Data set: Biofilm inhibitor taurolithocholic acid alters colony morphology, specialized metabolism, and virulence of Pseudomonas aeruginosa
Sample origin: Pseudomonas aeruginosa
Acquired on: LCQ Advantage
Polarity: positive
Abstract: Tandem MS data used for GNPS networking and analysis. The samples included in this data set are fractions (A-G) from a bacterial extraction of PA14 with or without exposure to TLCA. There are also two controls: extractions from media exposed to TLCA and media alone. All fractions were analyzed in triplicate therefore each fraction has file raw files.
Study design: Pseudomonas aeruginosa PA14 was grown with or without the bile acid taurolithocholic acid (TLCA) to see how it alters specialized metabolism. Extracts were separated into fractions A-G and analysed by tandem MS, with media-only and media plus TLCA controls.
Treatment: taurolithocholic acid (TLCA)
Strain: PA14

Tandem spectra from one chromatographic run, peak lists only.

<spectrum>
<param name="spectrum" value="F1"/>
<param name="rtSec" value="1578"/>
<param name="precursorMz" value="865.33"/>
<mzs>316.87 332.93 334.47 348.14 351.08 352.28 362.84 366.35 380.53 394.46 474.97 483.64 485.89 488.56 489.94 491.06 492.13 503.52 504.42 506.18 706.88 865.06</mzs>
<intensities>1 2 16 4 3 8 3 9 5 2 52 2 2 3 6 8 36 1 3 63 1 100</intensities>
</spectrum>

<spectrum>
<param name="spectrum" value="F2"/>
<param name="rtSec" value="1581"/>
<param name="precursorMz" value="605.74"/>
<mzs>369.72 410.22 418.38 425.57 426.39 437.20 493.21 549.25 594.90 595.95</mzs>
<intensities>2 2 2 13 1 2 29 100 9 1</intensities>
</spectrum>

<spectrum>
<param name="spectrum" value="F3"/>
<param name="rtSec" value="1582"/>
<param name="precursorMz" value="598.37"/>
<mzs>193.63 242.49 243.51 249.83 298.72 305.74 354.71 361.98 410.98 417.31 418.14 466.74 467.58 480.40 482.10 485.36 486.02 498.47 541.49 542.11 578.85 579.91</mzs>
<intensities>4 3 4 5 10 14 15 27 12 7 29 6 5 3 3 32 8 4 100 22 7 7</intensities>
</spectrum>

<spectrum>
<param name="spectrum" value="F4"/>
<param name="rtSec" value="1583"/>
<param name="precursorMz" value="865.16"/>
<mzs>317.00 334.63 350.97 352.38 354.79 362.72 366.01 380.54 474.24 474.91 477.02 487.11 489.13 490.34 491.34 492.20 501.50 504.52 505.82 506.51 507.20 865.04</mzs>
<intensities>7 13 8 13 2 4 16 9 4 100 3 3 12 13 21 42 3 4 52 74 4 84</intensities>
</spectrum>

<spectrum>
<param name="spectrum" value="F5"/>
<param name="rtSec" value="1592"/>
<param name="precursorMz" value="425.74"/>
<mzs>179.52 300.90 313.40 384.36 385.68 426.01</mzs>
<intensities>26 13 61 100 61 100</intensities>
</spectrum>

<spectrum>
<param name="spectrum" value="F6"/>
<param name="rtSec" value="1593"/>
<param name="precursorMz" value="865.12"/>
<mzs>333.71 334.53 348.78 351.77 352.48 362.80 366.35 379.39 380.41 394.54 474.91 487.24 487.96 488.98 491.04 492.07 502.38 503.60 505.08 506.26 668.66 865.08</mzs>
<intensities>3 16 11 10 6 4 10 6 5 4 86 3 4 6 15 63 3 4 15 96 3 100</intensities>
</spectrum>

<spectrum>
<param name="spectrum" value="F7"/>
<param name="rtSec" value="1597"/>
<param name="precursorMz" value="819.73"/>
<mzs>524.47 532.97 551.35 623.18 631.47 656.44 672.62 673.85 699.04 702.25 720.13 760.14 786.08 787.87 800.65 820.12</mzs>
<intensities>38 21 100 43 31 17 30 70 28 58 61 14 11 79 70 18</intensities>
</spectrum>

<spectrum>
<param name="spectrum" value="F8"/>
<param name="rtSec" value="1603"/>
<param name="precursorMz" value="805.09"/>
<mzs>300.06 339.59 412.97 414.01 440.91 548.85 580.79 593.63 662.64 670.58 736.91 787.36 805.35</mzs>
<intensities>2 1 100 91 4 1 1 1 3 3 4 2 4</intensities>
</spectrum>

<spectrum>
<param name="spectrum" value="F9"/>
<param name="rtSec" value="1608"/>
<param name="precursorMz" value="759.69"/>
<mzs>266.87 280.82 282.05 283.07 296.78 298.46 299.32 300.62 312.50 313.64 325.40 355.62 358.32 359.29 372.54 373.66 414.60 415.86 428.70 429.66 502.58 503.68</mzs>
<intensities>12 19 26 7 11 60 57 13 12 7 9 9 25 8 11 9 9 11 62 54 52 100</intensities>
</spectrum>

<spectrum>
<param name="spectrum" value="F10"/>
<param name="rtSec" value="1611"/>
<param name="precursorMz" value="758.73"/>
<mzs>238.69 266.89 280.58 282.56 284.71 294.71 298.43 312.42 341.01 344.35 354.59 358.14 371.56 372.60 386.69 414.68 428.70 446.11 463.50 502.64 534.49 740.67</mzs>
<intensities>4 8 27 11 2 3 100 22 3 4 3 24 3 7 4 7 53 5 2 95 2 8</intensities>
</spectrum>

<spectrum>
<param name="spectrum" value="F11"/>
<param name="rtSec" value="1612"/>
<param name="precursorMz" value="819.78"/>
<mzs>415.57 421.17 428.30 461.74 473.42 553.15 579.67 623.85 632.81 639.89 648.93 657.01 662.68 673.39 689.92 698.69 787.15 800.93 802.63 819.93</mzs>
<intensities>22 16 21 17 31 25 58 100 10 14 8 9 20 21 15 8 24 12 42 28</intensities>
</spectrum>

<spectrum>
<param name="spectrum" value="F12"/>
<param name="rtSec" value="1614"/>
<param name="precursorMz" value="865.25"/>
<mzs>316.86 334.53 348.55 351.53 365.35 366.28 474.86 478.59 484.17 488.57 489.44 490.59 491.68 492.47 503.36 504.35 505.50 506.32 507.50 669.26 707.12 865.08</mzs>
<intensities>7 14 10 4 2 5 70 3 3 3 6 4 26 22 5 5 21 67 3 3 4 100</intensities>
</spectrum>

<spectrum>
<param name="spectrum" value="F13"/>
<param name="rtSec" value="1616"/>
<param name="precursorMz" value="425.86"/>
<mzs>277.72 314.07 394.08 425.95</mzs>
<intensities>91 47 29 100</intensities>
</spectrum>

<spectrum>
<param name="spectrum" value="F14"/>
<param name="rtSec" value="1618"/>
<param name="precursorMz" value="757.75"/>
<mzs>249.04 264.89 266.43 280.92 282.53 296.89 297.73 298.43 312.21 324.83 344.54 354.80 356.57 358.39 368.71 370.08 414.74 428.82 431.44 502.61 644.54 740.39</mzs>
<intensities>2 5 18 9 5 13 7 100 14 7 3 10 22 23 5 6 6 30 4 28 9 3</intensities>
</spectrum>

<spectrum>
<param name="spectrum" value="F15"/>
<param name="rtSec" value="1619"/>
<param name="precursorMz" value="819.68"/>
<mzs>249.09 428.86 442.69 561.95 623.33 624.01 637.46 638.96 707.82 765.96 773.05 801.56 802.24 818.05 819.34</mzs>
<intensities>14 4 2 3 3 2 7 22 2 18 6 6 2 32 100</intensities>
</spectrum>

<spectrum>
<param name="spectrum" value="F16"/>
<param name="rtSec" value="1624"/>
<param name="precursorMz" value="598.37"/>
<mzs>186.39 242.35 249.77 298.39 299.06 305.90 306.82 354.49 355.40 361.92 362.66 410.57 417.58 418.32 466.69 485.40 486.02 499.40 541.67 578.99 580.06 598.30</mzs>
<intensities>3 3 4 6 4 18 3 8 12 19 4 8 12 38 6 20 8 8 100 9 16 6</intensities>
</spectrum>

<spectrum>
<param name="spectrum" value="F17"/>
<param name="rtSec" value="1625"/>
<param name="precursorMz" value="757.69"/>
<mzs>264.88 266.83 268.91 280.80 282.29 284.58 297.68 298.42 311.82 312.49 327.10 340.78 343.90 344.61 354.74 357.89 358.65 372.38 414.37 428.76 460.55 502.72</mzs>
<intensities>6 24 4 32 12 12 13 100 5 34 6 5 10 6 10 5 13 7 14 61 5 81</intensities>
</spectrum>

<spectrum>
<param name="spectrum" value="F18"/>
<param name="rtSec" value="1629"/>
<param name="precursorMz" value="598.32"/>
<mzs>242.38 249.79 299.22 305.96 354.46 355.20 361.91 410.72 418.00 418.78 467.03 467.88 484.61 485.60 497.99 540.91 541.66 578.90 580.13 580.91 595.59 598.43</mzs>
<intensities>4 4 4 13 10 5 27 10 38 6 3 4 5 24 3 6 100 12 24 4 3 9</intensities>
</spectrum>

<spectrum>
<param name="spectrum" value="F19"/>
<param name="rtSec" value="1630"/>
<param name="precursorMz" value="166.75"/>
<mzs>108.75 119.78 120.97 124.59 134.25 148.80 149.78 152.54 162.88 166.70</mzs>
<intensities>2 5 2 2 6 100 3 2 4 10</intensities>
</spectrum>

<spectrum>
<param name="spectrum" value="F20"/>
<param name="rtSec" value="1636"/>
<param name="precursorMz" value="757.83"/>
<mzs>266.76 280.27 281.16 282.26 296.07 298.48 312.56 344.63 356.29 358.38 372.47 414.46 428.78 446.10 460.22 502.71 591.51 646.02 676.53 703.14 724.62 736.45</mzs>
<intensities>15 6 18 17 8 100 25 9 9 21 5 15 61 10 4 38 6 7 6 5 4 5</intensities>
</spectrum>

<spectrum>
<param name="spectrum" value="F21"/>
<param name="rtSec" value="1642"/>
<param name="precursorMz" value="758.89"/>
<mzs>266.72 280.92 281.88 296.18 296.92 297.82 298.46 311.90 312.68 354.66 357.41 358.51 372.48 373.36 414.74 428.68 429.53 444.54 446.24 502.65 534.72 740.50</mzs>
<intensities>4 23 6 3 5 9 65 4 10 4 3 8 3 3 5 38 3 4 3 100 6 4</intensities>
</spectrum>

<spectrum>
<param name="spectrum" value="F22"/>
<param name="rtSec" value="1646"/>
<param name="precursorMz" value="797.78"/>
<mzs>369.65 487.40 615.90 740.09 751.05 764.55 774.13</mzs>
<intensities>100 61 47 30 18 49 99</intensities>
</spectrum>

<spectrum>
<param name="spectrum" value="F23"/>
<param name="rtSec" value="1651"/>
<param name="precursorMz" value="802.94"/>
<mzs>412.91 444.54 543.83 592.88 607.06 612.97 653.47 690.17 756.95 803.06</mzs>
<intensities>5 14 49 14 100 19 14 24 5 67</intensities>
</spectrum>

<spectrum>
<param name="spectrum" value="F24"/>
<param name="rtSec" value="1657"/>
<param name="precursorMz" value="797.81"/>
<mzs>333.93 407.57 490.57 638.50 671.07 760.03 775.35 783.22 798.16</mzs>
<intensities>11 4 12 18 43 23 8 34 100</intensities>
</spectrum>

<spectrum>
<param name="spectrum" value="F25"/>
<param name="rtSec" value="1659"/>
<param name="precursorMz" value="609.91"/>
<mzs>218.78 220.93 266.91 284.56 296.92 298.65 353.95 354.72 361.80 370.56 379.11 386.12 386.76 414.88 425.56 510.34 535.10 553.07 576.95 591.04 591.88 609.89</mzs>
<intensities>3 2 2 17 2 11 3 100 4 9 4 28 10 8 2 2 5 17 6 5 9 4</intensities>
</spectrum>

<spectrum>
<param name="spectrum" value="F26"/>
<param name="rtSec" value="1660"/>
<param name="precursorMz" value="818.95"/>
<mzs>509.96 614.20 622.63 632.93 671.65 672.37 733.75 762.36 801.09</mzs>
<intensities>15 100 9 17 36 4 58 8 32</intensities>
</spectrum>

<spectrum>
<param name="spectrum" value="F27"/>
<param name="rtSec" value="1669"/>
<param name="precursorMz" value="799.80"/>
<mzs>373.25 439.02 448.65 544.26 620.16 650.04 683.76 686.94 734.02 740.92 750.86 761.08 764.53 800.07</mzs>
<intensities>35 24 51 76 29 67 100 10 63 23 79 66 14 76</intensities>
</spectrum>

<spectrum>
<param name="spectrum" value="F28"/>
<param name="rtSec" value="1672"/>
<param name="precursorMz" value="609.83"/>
<mzs>222.34 238.49 281.09 282.70 284.67 298.43 312.30 354.75 358.50 359.56 370.75 371.48 372.61 385.00 386.45 496.97 545.73 552.94 576.42 591.58 592.68 610.18</mzs>
<intensities>4 4 2 8 28 7 4 100 4 4 4 3 12 2 27 2 11 9 5 16 16 6</intensities>
</spectrum>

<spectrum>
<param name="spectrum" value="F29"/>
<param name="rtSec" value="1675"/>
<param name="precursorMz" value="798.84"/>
<mzs>395.55 547.09 603.09 641.49 651.11 742.82 770.65 781.67 798.65</mzs>
<intensities>28 63 66 13 10 19 21 5 100</intensities>
</spectrum>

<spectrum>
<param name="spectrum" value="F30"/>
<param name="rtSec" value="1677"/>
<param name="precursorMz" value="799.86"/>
<mzs>643.40 659.87 694.63 768.21 770.89 800.18</mzs>
<intensities>19 18 72 3 33 100</intensities>
</spectrum>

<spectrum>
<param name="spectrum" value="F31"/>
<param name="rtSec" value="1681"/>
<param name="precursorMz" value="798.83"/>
<mzs>467.22 469.68 520.23 671.34 714.01 797.23 798.74</mzs>
<intensities>73 70 39 100 50 27 16</intensities>
</spectrum>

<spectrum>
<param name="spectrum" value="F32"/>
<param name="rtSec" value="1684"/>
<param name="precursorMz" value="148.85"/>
<mzs>102.92 113.22 115.80 116.56 117.78 120.21 130.80 134.43 148.82</mzs>
<intensities>2 1 8 70 2 2 2 13 100</intensities>
</spectrum>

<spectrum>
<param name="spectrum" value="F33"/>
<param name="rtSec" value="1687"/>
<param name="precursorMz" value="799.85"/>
<mzs>555.60 582.05 613.02 651.08 675.49 718.48 745.29 781.95</mzs>
<intensities>42 41 100 57 81 58 44 59</intensities>
</spectrum>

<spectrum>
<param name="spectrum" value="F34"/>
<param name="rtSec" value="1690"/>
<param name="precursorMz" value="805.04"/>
<mzs>301.00 412.98 413.97 606.63 693.29 732.68 793.52 804.77</mzs>
<intensities>3 100 72 5 1 3 6 11</intensities>
</spectrum>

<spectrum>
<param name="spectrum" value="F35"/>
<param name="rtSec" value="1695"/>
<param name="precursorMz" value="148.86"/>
<mzs>84.65 114.71 115.94 116.59 120.87 130.76 131.66 134.38 148.87</mzs>
<intensities>3 2 5 42 1 4 1 15 100</intensities>
</spectrum>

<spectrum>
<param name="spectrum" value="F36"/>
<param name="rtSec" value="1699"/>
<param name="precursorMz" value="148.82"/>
<mzs>101.59 104.65 105.77 116.50 120.65 130.78 134.49 148.85</mzs>
<intensities>2 1 2 20 1 7 12 100</intensities>
</spectrum>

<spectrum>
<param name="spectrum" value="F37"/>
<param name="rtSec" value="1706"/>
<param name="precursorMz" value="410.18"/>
<mzs>148.81 194.46 201.26 241.76 250.63 257.32 297.47 298.27 305.74 306.38 313.28 314.91 320.54 353.93 360.43 361.34 362.27 369.65 370.73 381.80 384.69 386.91</mzs>
<intensities>7 3 10 11 20 17 24 14 34 85 35 10 5 59 5 22 100 87 19 4 4 5</intensities>
</spectrum>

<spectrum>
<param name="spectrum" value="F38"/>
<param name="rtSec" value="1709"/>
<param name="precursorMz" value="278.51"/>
<mzs>103.77 112.42 127.66 129.03 148.97 166.67 202.95 203.90 214.51 228.47 252.10 260.45 268.62</mzs>
<intensities>12 24 14 5 26 100 20 29 13 26 27 44 23</intensities>
</spectrum>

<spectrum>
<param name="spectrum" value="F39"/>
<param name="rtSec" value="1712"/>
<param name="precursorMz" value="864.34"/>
<mzs>350.91 424.89 475.13 522.10 538.08 603.88 673.78 701.12 718.44 774.90 849.99 854.25 863.99 864.61</mzs>
<intensities>57 98 30 55 33 67 28 100 95 24 27 26 80 46</intensities>
</spectrum>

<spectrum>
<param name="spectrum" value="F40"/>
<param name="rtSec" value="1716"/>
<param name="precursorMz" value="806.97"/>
<mzs>412.88 414.06 415.08 415.81 433.81 499.39 537.16 546.67 612.29 660.36 697.65 714.32 717.45 741.98 756.46 770.85 797.43</mzs>
<intensities>15 100 46 22 3 7 14 4 4 3 3 3 4 9 7 11 12</intensities>
</spectrum>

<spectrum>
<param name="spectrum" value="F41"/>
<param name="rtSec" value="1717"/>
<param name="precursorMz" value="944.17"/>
<mzs>269.90 553.08 556.90 568.58 585.96 590.44 631.11 717.07 747.96 756.22 758.67 765.34 780.29 796.82 797.51 802.53 870.77 911.49 926.35 928.46</mzs>
<intensities>17 63 16 14 15 4 44 5 100 56 4 4 19 19 28 21 16 8 18 7</intensities>
</spectrum>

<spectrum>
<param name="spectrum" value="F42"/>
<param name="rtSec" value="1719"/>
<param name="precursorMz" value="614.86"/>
<mzs>243.03 257.81 315.39 362.84 377.97 386.66 391.05 416.01 418.96 456.59 464.07 498.66 499.72 501.30 501.91 513.17 558.13 558.88 568.97 569.60 610.59 612.55</mzs>
<intensities>18 13 41 25 18 14 39 16 25 21 30 16 17 23 16 13 100 14 35 18 16 14</intensities>
</spectrum>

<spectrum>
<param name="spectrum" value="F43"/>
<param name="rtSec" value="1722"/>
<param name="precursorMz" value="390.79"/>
<mzs>110.71 112.61 148.86 166.62 260.13 260.79 278.61</mzs>
<intensities>1 3 100 46 15 1 70</intensities>
</spectrum>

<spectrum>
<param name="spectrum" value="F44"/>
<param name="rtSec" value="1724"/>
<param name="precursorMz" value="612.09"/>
<mzs>284.30 354.72 356.52 367.88 372.73 388.07 417.10 423.76 541.81 547.82 555.17 566.05 594.43 611.92</mzs>
<intensities>13 21 85 14 100 4 79 73 43 62 8 59 37 43</intensities>
</spectrum>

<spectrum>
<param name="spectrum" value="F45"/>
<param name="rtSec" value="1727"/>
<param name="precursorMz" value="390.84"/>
<mzs>112.57 120.74 148.86 166.65 259.25 260.27 278.64</mzs>
<intensities>3 1 100 47 3 18 70</intensities>
</spectrum>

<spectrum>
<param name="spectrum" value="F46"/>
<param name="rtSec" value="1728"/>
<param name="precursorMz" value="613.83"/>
<mzs>193.54 278.12 321.44 356.75 361.75 377.09 391.04 417.88 436.25 476.28 481.45 497.84 498.67 499.49 512.21 538.21 548.71 556.99 574.95 595.16 610.84 613.97</mzs>
<intensities>29 11 13 20 42 19 24 100 19 15 15 27 25 15 36 25 16 12 31 19 82 35</intensities>
</spectrum>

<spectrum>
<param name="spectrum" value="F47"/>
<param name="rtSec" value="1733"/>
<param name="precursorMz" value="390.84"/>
<mzs>111.86 112.59 148.85 153.30 165.89 166.64 257.43 258.95 259.57 260.44 277.58 278.62</mzs>
<intensities>2 3 100 1 1 58 1 3 2 22 3 81</intensities>
</spectrum>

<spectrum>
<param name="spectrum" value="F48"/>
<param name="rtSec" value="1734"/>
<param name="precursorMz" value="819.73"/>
<mzs>288.94 341.71 372.99 429.27 473.85 484.22 514.53 595.78 622.28 623.66 677.39 730.92 737.14 737.81 757.01 773.20 783.98</mzs>
<intensities>37 15 18 19 54 30 66 14 12 100 36 22 21 44 27 16 82</intensities>
</spectrum>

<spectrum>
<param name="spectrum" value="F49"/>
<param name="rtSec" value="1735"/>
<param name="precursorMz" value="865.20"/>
<mzs>272.59 316.85 334.48 347.38 351.42 352.28 388.72 474.84 482.48 489.28 490.59 491.81 492.44 493.73 505.79 506.43 672.56 772.30 814.48 821.76 846.16 865.02</mzs>
<intensities>2 8 13 2 3 8 2 100 2 11 15 38 20 3 4 3 1 2 3 2 4 52</intensities>
</spectrum>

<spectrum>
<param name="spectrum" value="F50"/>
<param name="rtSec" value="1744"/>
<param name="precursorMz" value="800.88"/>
<mzs>608.40 785.81</mzs>
<intensities>100 66</intensities>
</spectrum>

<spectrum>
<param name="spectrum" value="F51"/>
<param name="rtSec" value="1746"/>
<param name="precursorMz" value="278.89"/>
<mzs>112.80 148.71 166.63 202.72 204.48 222.52 223.42 246.54 254.29 260.41 268.17 279.10</mzs>
<intensities>6 73 100 3 25 8 4 1 4 2 8 23</intensities>
</spectrum>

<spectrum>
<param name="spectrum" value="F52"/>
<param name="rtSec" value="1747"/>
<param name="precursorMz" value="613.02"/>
<mzs>284.62 362.64 416.77 434.56 467.33 484.81 497.48 556.12 557.40 574.14 575.27 594.56 608.87 610.16</mzs>
<intensities>28 17 59 23 14 29 25 49 5 38 11 52 100 18</intensities>
</spectrum>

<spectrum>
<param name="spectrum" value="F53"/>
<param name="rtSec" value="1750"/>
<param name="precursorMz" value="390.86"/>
<mzs>112.62 148.87 150.07 165.34 166.03 166.65 180.45 259.56 260.35 278.58</mzs>
<intensities>5 100 2 1 1 43 1 5 15 69</intensities>
</spectrum>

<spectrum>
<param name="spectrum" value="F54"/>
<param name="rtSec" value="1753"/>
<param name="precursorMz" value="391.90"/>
<mzs>112.53 148.87 149.92 165.54 166.60 167.76 205.91 259.90 260.51 278.61 279.59</mzs>
<intensities>6 82 2 2 45 1 1 12 24 100 4</intensities>
</spectrum>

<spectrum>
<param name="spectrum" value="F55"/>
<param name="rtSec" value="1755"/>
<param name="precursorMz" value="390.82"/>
<mzs>112.51 148.86 166.64 180.68 259.30 260.40 276.08 278.64</mzs>
<intensities>4 100 46 1 4 18 1 67</intensities>
</spectrum>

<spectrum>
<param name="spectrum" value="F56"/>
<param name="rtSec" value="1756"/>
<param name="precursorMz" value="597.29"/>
<mzs>186.56 242.66 298.39 299.04 346.11 354.00 354.64 361.59 372.33 401.94 410.21 411.15 417.67 448.60 466.75 467.80 484.11 485.18 541.00 541.62 578.97 580.04</mzs>
<intensities>20 22 37 13 12 10 100 9 12 11 48 9 15 10 54 14 19 54 72 44 88 20</intensities>
</spectrum>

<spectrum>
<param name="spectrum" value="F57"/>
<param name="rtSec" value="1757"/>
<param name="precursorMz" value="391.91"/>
<mzs>112.64 148.88 149.86 163.13 166.63 180.14 256.18 257.94 259.70 260.47 261.41 278.61 279.60</mzs>
<intensities>6 100 2 1 52 1 1 1 13 31 1 99 2</intensities>
</spectrum>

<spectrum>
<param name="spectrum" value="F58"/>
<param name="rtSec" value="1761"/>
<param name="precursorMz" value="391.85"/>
<mzs>111.83 112.48 148.89 149.57 165.99 166.68 258.83 259.65 260.43 277.69 278.63</mzs>
<intensities>1 6 96 1 1 44 3 4 38 2 100</intensities>
</spectrum>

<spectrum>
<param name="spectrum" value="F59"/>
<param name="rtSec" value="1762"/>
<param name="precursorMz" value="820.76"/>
<mzs>263.55 358.09 395.21 418.05 522.32 585.99 623.04 624.76 629.10 650.51 665.50 674.47 675.28 690.15 727.44 731.90 769.26 775.34 796.28 798.14 803.61 820.55</mzs>
<intensities>20 42 31 13 43 27 14 37 53 31 32 29 50 17 16 35 29 51 72 21 18 100</intensities>
</spectrum>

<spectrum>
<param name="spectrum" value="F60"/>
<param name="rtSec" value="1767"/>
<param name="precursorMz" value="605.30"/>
<mzs>250.26 278.71 306.33 353.92 362.44 410.00 413.70 414.61 416.35 417.38 418.34 419.22 425.73 436.97 482.81 492.94 493.56 549.10 549.71 594.97 596.03 605.08</mzs>
<intensities>1 3 4 3 6 10 1 2 1 2 13 1 4 3 5 51 4 100 9 26 3 7</intensities>
</spectrum>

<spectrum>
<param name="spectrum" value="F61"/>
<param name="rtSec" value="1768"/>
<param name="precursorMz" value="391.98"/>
<mzs>112.53 148.84 149.87 165.74 166.62 167.69 258.56 259.70 260.41 277.65 278.63 279.60</mzs>
<intensities>6 100 3 2 45 1 3 5 29 2 96 6</intensities>
</spectrum>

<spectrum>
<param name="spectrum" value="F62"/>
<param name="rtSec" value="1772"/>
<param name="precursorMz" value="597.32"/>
<mzs>177.73 186.33 242.48 298.43 310.55 353.92 354.57 361.48 372.49 390.81 401.98 408.98 409.77 410.54 417.67 448.51 466.49 484.88 541.09 541.87 578.94 597.12</mzs>
<intensities>11 15 19 43 7 25 50 7 14 7 19 6 13 20 18 7 32 42 100 6 65 14</intensities>
</spectrum>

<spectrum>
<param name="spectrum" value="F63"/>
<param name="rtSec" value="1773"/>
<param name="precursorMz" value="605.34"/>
<mzs>297.90 305.99 306.63 353.98 361.86 369.39 410.13 415.68 417.65 418.48 425.73 427.60 436.98 482.96 483.80 492.98 493.62 549.22 594.13 594.97 595.85 605.23</mzs>
<intensities>1 1 1 3 2 1 10 1 3 8 4 1 2 1 2 36 9 100 1 19 3 13</intensities>
</spectrum>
